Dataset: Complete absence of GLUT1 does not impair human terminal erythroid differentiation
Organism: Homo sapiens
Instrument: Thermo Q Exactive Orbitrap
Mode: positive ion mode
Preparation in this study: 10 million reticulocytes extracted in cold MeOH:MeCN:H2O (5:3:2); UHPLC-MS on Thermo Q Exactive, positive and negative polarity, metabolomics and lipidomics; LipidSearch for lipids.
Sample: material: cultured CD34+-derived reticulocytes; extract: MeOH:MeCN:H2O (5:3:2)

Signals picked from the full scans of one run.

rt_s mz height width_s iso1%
33 144.9568 2.6e4 3 -
33 67.0551 2.3e4 2 -
33 289.2957 2.2e4 1 -
33 209.9336 2.0e4 1 -
33 287.2801 2.0e4 2 -
33 232.9225 1.9e4 1 -
33 141.0063 1.1e5 2 -
33 188.1154 8.6e4 2 -
33 246.1192 5.7e4 2 -
33 162.4407 5.0e4 3 -
33 99.6023 5.0e4 2 -
33 118.0351 4.9e4 3 -
33 343.1443 4.4e4 1 -
33 183.1490 4.0e4 3 -
33 165.1127 3.7e4 1 -
33 179.9903 3.5e4 2 -
33 244.9466 3.1e4 1 -
33 178.6179 3.0e4 1 -
33 78.9997 2.9e4 4 -
33 127.0963 2.8e4 2 -
33 223.1244 2.7e4 1 -
33 169.0456 2.3e4 1 -
33 331.0922 1.5e4 3 -
34 95.0444 2.2e5 2 -
34 149.5972 2.1e5 2 -
34 200.9727 1.8e5 2 24
34 71.5316 1.5e5 2 -
34 123.0792 1.4e5 2 -
34 68.9830 1.4e5 2 -
34 101.0256 1.3e5 2 -
34 117.9907 1.0e5 1 -
34 91.0147 7.5e4 2 -
34 159.0138 6.9e4 2 -
34 124.0245 6.2e4 2 -
34 265.0151 5.9e4 1 -
34 143.0036 5.9e4 1 -
34 94.5921 5.7e4 2 -
34 115.1232 5.5e4 3 -
34 255.9387 5.2e4 2 -
34 136.0243 4.6e4 1 -
34 142.0349 4.4e4 1 -
34 86.0789 4.1e4 2 -
34 184.9603 3.9e4 2 -
34 161.0293 3.6e4 1 -
34 129.5761 3.3e4 1 -
34 91.0064 3.0e4 2 -
34 116.9622 2.2e4 2 -
34 94.5461 2.1e5 2 -
34 86.9934 1.7e5 2 -
34 305.1477 1.0e5 2 -
34 75.0330 9.7e4 2 -
34 214.1399 9.3e4 2 -
34 218.9834 7.6e4 2 -
34 80.0350 4.6e4 2 -
34 80.5403 4.0e4 2 -
34 150.0989 3.2e4 1 -
34 264.1493 3.0e4 2 -
34 307.1430 2.7e4 3 -
34 72.5303 2.3e4 2 -
34 130.0863 2.3e5 3 -
34 318.9368 2.0e5 1 -
34 140.0681 1.7e5 2 -
34 116.0709 1.4e5 2 -
34 250.9496 1.4e5 1 -
34 386.9241 1.2e5 1 -
34 133.0971 1.2e5 2 -
34 339.1847 9.4e4 1 -
34 139.0977 8.9e4 2 -
35 816.8423 1.7e5 1 -
35 135.0028 1.1e5 2 -
35 301.1406 5.1e4 2 -
35 117.1025 3.3e4 3 -
35 680.8680 2.2e5 1 -
35 191.0765 2.0e5 2 -
35 748.8552 2.0e5 1 -
35 356.9052 1.7e5 1 -
35 127.1231 1.7e5 5 -
35 492.8797 1.5e5 1 -
35 560.8675 1.5e5 1 -
35 696.8416 1.5e5 1 -
35 628.8543 1.4e5 1 -
35 304.8922 1.3e5 1 -
35 298.1869 1.3e5 3 -
35 147.1622 1.3e5 4 -
35 764.8291 1.2e5 1 -
35 884.8294 1.2e5 1 -
35 177.0608 1.2e5 2 -
35 832.8152 1.1e5 1 -
35 440.8670 1.0e5 1 -
35 290.9156 9.9e4 1 -
35 130.1357 9.7e4 4 -
35 169.0947 8.1e4 2 -
35 178.0585 7.5e4 2 -
35 237.2047 7.1e4 2 -
35 270.9773 7.0e4 1 -
35 216.2201 6.2e4 2 -
35 644.8282 5.7e4 1 -
35 426.8900 5.5e4 1 -
35 231.2178 3.4e4 1 -
35 820.8166 2.4e5 1 -
35 974.8119 2.3e5 2 -
35 198.1962 1.2e5 3 -
35 804.7982 1.2e5 1 -
35 668.8222 1.1e5 1 -
35 600.8342 1.1e5 1 -
35 761.8193 6.2e4 1 -
35 195.0798 5.7e4 3 -
35 193.1311 3.9e4 2 -
36 464.8593 2.3e5 1 -
36 546.8236 2.3e5 1 -
36 886.7605 2.0e5 1 -
36 896.7928 1.9e5 1 -
36 342.8602 1.8e5 1 -
36 192.9099 1.6e5 2 -
36 532.8471 1.6e5 1 -
36 954.7469 1.1e5 1 -
36 328.8841 9.0e4 1 -
36 186.9119 2.5e5 1 -
36 766.7632 2.4e5 1 -
36 752.7864 1.4e5 1 -
36 684.7991 1.3e5 1 -
36 200.0404 1.1e5 2 -
36 413.2657 9.2e4 3 -
36 570.9930 7.5e4 1 -
36 487.0317 2.4e5 1 -
36 548.8267 1.8e5 1 -
36 156.0421 9.9e4 2 -
37 229.1546 2.5e5 2 -
37 210.8879 2.5e5 1 -
37 213.2072 1.2e5 1 -
37 302.8291 1.0e5 1 -
37 601.1084 2.5e5 1 -
37 177.0245 2.5e5 3 -
37 432.9315 2.4e5 2 -
37 100.9174 2.4e5 2 -
37 265.1114 2.4e5 2 -
37 476.9134 2.3e5 2 -
37 150.0137 2.1e5 3 -
37 374.9731 2.0e5 2 -
37 149.9927 1.9e5 2 -
37 192.9986 1.6e5 2 -
37 227.2228 1.6e5 2 -
37 402.9804 1.6e5 2 -
37 418.9545 1.5e5 2 -
37 548.8485 1.2e5 2 -
37 451.1202 1.1e5 1 -
37 165.9876 1.1e5 2 -
37 246.7839 1.1e5 2 -
37 617.0821 1.0e5 1 -
37 235.9202 8.2e4 2 -
37 490.8901 2.5e5 2 -
37 176.0917 2.5e5 2 -
37 574.8592 2.5e5 2 -
37 228.8128 2.3e5 2 -
37 514.9034 2.3e5 2 -
37 230.8099 2.2e5 3 -
37 460.9389 2.2e5 2 -
37 194.1022 2.2e5 2 -
37 155.0426 2.1e5 2 -
37 356.7763 2.0e5 3 -
37 106.0503 1.8e5 2 -
37 460.9868 1.7e5 3 -
37 422.6564 1.7e5 2 -
37 133.0609 1.7e5 2 -
37 534.8719 1.6e5 2 -
37 101.0714 1.6e5 2 -
37 302.7452 1.6e5 2 -
37 588.8364 1.6e5 2 -
37 257.9489 1.3e5 2 -
37 572.8622 1.2e5 2 -
37 568.8512 1.2e5 2 -
37 215.9644 1.1e5 3 -
37 434.9630 1.0e5 2 -
37 764.7093 1.0e5 1 -
37 782.6788 9.0e4 1 -
37 175.1188 8.6e4 3 -
37 570.8478 8.2e4 2 -
38 504.6278 2.4e5 2 -
38 88.0400 2.3e5 2 -
38 522.5996 2.2e5 2 -
38 402.6884 2.1e5 2 -
38 392.7056 2.1e5 2 -
38 304.7423 1.9e5 2 -
38 276.7888 1.8e5 2 -
38 420.6593 1.8e5 2 -
38 260.8145 1.7e5 2 -
38 508.6225 1.7e5 2 -
38 255.1007 1.7e5 2 -
38 466.6381 1.4e5 2 -
38 370.7405 1.4e5 2 -
38 814.3895 1.4e5 1 -
38 638.5164 1.3e5 1 -
38 490.6502 1.3e5 1 -
38 812.3923 1.2e5 2 -
38 306.7394 1.2e5 2 -
38 566.5805 1.1e5 1 -
38 186.0161 1.1e5 1 -
38 348.7240 1.1e5 2 -
38 622.5415 1.1e5 1 -
38 292.7627 1.1e5 2 -
